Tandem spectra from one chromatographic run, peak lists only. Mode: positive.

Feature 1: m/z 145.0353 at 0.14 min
mass:71.0495 i:4
mass:84.9599 i:100
mass:97.0077 i:4
mass:99.0442 i:13
mass:100.1122 i:11
mass:102.9704 i:23
mass:120.9810 i:11
mass:121.9664 i:3
mass:122.0194 i:58
mass:127.0391 i:4

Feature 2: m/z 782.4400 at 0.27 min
mass:80.9481 i:100
mass:82.9451 i:36
mass:138.9066 i:13
mass:196.8654 i:34
mass:198.8624 i:35
mass:254.8239 i:30
mass:256.8208 i:51
mass:258.8179 i:20
mass:314.7787 i:10
mass:432.6932 i:11

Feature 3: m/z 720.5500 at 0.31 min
mass:80.9481 i:100
mass:82.9451 i:25
mass:96.9220 i:6
mass:138.9067 i:9
mass:140.9037 i:4
mass:196.8652 i:20
mass:198.8624 i:10
mass:254.8239 i:24
mass:256.8207 i:19
mass:372.7387 i:4

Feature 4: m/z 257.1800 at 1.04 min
mass:89.0598 i:100
mass:90.0631 i:9
mass:133.0861 i:58
mass:134.0892 i:8
mass:151.0967 i:5
mass:177.1124 i:7
mass:195.1223 i:3
mass:216.0547 i:5
mass:239.1491 i:53
mass:240.1525 i:14

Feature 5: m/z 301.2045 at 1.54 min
mass:53.9348 i:3
mass:60.0500 i:2
mass:87.0706 i:3
mass:89.0598 i:100
mass:90.0636 i:3
mass:102.0915 i:12
mass:133.0861 i:45
mass:177.1113 i:4
mass:283.1744 i:31
mass:284.1784 i:13

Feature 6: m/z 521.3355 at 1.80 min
mass:102.0914 i:81
mass:123.1169 i:2
mass:128.1069 i:3
mass:150.8921 i:2
mass:184.1700 i:3
mass:302.1949 i:14
mass:394.4333 i:2
mass:475.9661 i:2
mass:485.3591 i:100
mass:486.3624 i:10

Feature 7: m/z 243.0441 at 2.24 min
mass:56.9653 i:6
mass:100.1124 i:4
mass:102.0914 i:7
mass:167.1068 i:4
mass:173.1652 i:3
mass:179.0016 i:11
mass:197.0122 i:100
mass:198.0161 i:4
mass:215.0227 i:36
mass:220.0276 i:5

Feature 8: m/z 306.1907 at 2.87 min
mass:73.0651 i:71
mass:80.9482 i:6
mass:228.1385 i:33
mass:229.1419 i:12
mass:234.1491 i:36
mass:235.1525 i:11
mass:246.1489 i:100
mass:247.1524 i:34
mass:287.1750 i:46
mass:288.1795 i:17

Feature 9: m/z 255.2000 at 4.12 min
mass:57.0704 i:100
mass:81.0701 i:3
mass:83.0858 i:3
mass:95.0857 i:4
mass:109.1013 i:4
mass:123.1169 i:3
mass:127.0755 i:28
mass:135.1167 i:2
mass:171.1382 i:15
mass:199.0967 i:4

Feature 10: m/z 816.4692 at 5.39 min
mass:283.1331 i:3
mass:298.1562 i:16
mass:311.2005 i:6
mass:329.1386 i:2
mass:339.1964 i:10
mass:344.1625 i:19
mass:354.2195 i:100
mass:355.2238 i:14
mass:400.2250 i:61
mass:401.2290 i:6

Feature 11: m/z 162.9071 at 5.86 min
mass:98.0004 i:3
mass:121.0162 i:96
mass:121.0757 i:4
mass:122.0715 i:17
mass:122.0841 i:4
mass:123.0791 i:5
mass:139.0268 i:100
mass:140.0819 i:8
mass:146.0713 i:3
mass:162.9071 i:3

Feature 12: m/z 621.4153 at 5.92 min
mass:57.0704 i:100
mass:351.1597 i:11
mass:377.1747 i:8
mass:405.2487 i:9
mass:407.2216 i:9
mass:433.2384 i:12
mass:461.2602 i:12
mass:490.2710 i:8
mass:491.2792 i:14
mass:547.3423 i:24

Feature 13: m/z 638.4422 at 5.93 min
mass:57.0704 i:100
mass:351.1594 i:10
mass:377.1731 i:5
mass:407.2216 i:16
mass:433.2367 i:11
mass:461.2684 i:18
mass:490.2705 i:10
mass:491.2789 i:16
mass:547.3424 i:67
mass:548.3461 i:11

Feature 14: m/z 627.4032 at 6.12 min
mass:57.0705 i:2
mass:139.1118 i:7
mass:167.1071 i:10
mass:233.1540 i:18
mass:234.1570 i:2
mass:442.2350 i:2
mass:514.2722 i:2
mass:556.3221 i:2
mass:583.3289 i:2
mass:627.4030 i:100

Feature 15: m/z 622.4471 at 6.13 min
mass:57.0704 i:100
mass:142.1750 i:6
mass:267.3107 i:5
mass:417.2431 i:7
mass:445.2735 i:11
mass:474.2762 i:10
mass:475.2860 i:18
mass:531.3483 i:57
mass:532.3533 i:8
mass:619.3406 i:6

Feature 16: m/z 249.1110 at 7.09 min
mass:59.0495 i:4
mass:65.9560 i:2
mass:80.9480 i:14
mass:114.9525 i:3
mass:124.0869 i:53
mass:162.0431 i:100
mass:166.0984 i:5
mass:190.0978 i:12
mass:207.1248 i:12

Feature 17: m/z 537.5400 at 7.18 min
mass:70.9105 i:3
mass:127.9525 i:3
mass:135.9353 i:3
mass:281.2949 i:29
mass:282.2788 i:100
mass:283.2836 i:4
mass:299.3042 i:22
mass:342.9001 i:3
mass:428.1327 i:3
mass:537.5380 i:4

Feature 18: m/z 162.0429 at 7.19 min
mass:90.9766 i:2
mass:98.0002 i:6
mass:121.0163 i:84
mass:121.0760 i:3
mass:122.0716 i:10
mass:122.0842 i:5
mass:135.0923 i:5
mass:139.0269 i:93
mass:140.0819 i:5
mass:162.0430 i:100

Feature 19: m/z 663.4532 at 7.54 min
mass:57.0704 i:24
mass:277.7835 i:6
mass:327.0772 i:32
mass:383.1429 i:49
mass:439.2047 i:64
mass:495.2668 i:100
mass:496.2681 i:11
mass:551.3290 i:62
mass:595.9266 i:6
mass:607.3919 i:27

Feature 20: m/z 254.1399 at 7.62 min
mass:64.9777 i:5
mass:80.9482 i:20
mass:87.0440 i:7
mass:194.0538 i:4
mass:217.2665 i:3
mass:254.1412 i:100

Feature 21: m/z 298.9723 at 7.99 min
mass:64.9782 i:3
mass:80.9481 i:11
mass:90.9767 i:41
mass:104.0081 i:3
mass:154.0085 i:3
mass:162.9979 i:100
mass:184.8892 i:6
mass:230.9856 i:3

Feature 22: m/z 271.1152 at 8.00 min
mass:80.0811 i:2
mass:88.1204 i:2
mass:90.9769 i:3
mass:135.0028 i:3
mass:162.9978 i:9
mass:164.1326 i:2
mass:225.1098 i:5
mass:230.1396 i:11
mass:271.1151 i:100

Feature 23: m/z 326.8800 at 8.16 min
mass:80.9481 i:10
mass:82.9452 i:9
mass:90.9767 i:100
mass:124.0874 i:7
mass:158.9644 i:13

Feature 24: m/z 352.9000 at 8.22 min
mass:80.9480 i:100
mass:90.9767 i:98
mass:124.0871 i:18
mass:148.0870 i:6
mass:158.9641 i:38
mass:216.9232 i:19
mass:226.9519 i:10
mass:230.1401 i:53
mass:306.9047 i:32
mass:324.9147 i:6

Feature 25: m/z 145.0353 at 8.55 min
mass:56.9653 i:4
mass:62.9295 i:6
mass:84.9599 i:100
mass:99.0441 i:5
mass:100.1122 i:8
mass:102.9703 i:23
mass:118.9675 i:4
mass:120.9809 i:11
mass:121.9662 i:37
mass:122.0193 i:44

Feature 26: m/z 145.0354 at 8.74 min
mass:71.0494 i:4
mass:84.9599 i:100
mass:97.0078 i:4
mass:99.0441 i:13
mass:100.1122 i:7
mass:102.9703 i:24
mass:118.9675 i:4
mass:120.9810 i:12
mass:121.9663 i:19
mass:122.0193 i:51

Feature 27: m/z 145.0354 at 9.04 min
mass:71.0495 i:5
mass:84.9599 i:100
mass:97.0078 i:5
mass:99.0442 i:15
mass:100.1122 i:6
mass:102.9703 i:23
mass:120.9809 i:10
mass:121.9663 i:10
mass:122.0194 i:59
mass:127.0392 i:4

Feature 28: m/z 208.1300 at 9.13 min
mass:84.9599 i:100
mass:102.9706 i:16
mass:125.9867 i:16
mass:143.9971 i:32
mass:149.0600 i:73
mass:184.9089 i:5
mass:184.9693 i:8
mass:185.9280 i:16
mass:203.9387 i:18
mass:208.1335 i:43

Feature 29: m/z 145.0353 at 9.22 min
mass:71.0494 i:4
mass:84.9599 i:100
mass:97.0077 i:4
mass:99.0441 i:14
mass:100.1122 i:5
mass:102.9703 i:25
mass:120.9809 i:11
mass:121.9663 i:9
mass:122.0193 i:61
mass:127.0391 i:4

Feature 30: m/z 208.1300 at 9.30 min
mass:84.9598 i:100
mass:102.9704 i:26
mass:120.9813 i:7
mass:125.9864 i:17
mass:143.9968 i:52
mass:149.0600 i:39
mass:149.9405 i:6
mass:184.9687 i:8
mass:203.9380 i:15
mass:208.1333 i:34

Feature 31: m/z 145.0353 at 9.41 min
mass:71.0494 i:4
mass:84.9599 i:100
mass:97.0077 i:4
mass:99.0442 i:12
mass:100.1122 i:6
mass:102.9703 i:25
mass:120.9810 i:12
mass:121.9662 i:7
mass:122.0194 i:59
mass:127.0389 i:4

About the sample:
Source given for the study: environmental samples
Mass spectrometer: Q Exactive
Study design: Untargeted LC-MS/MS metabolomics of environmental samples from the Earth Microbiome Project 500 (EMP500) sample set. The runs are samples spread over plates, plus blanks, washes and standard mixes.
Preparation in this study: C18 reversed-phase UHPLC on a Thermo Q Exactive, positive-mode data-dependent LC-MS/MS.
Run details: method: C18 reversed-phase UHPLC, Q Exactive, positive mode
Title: EMP 500 Metabolomics
Keywords: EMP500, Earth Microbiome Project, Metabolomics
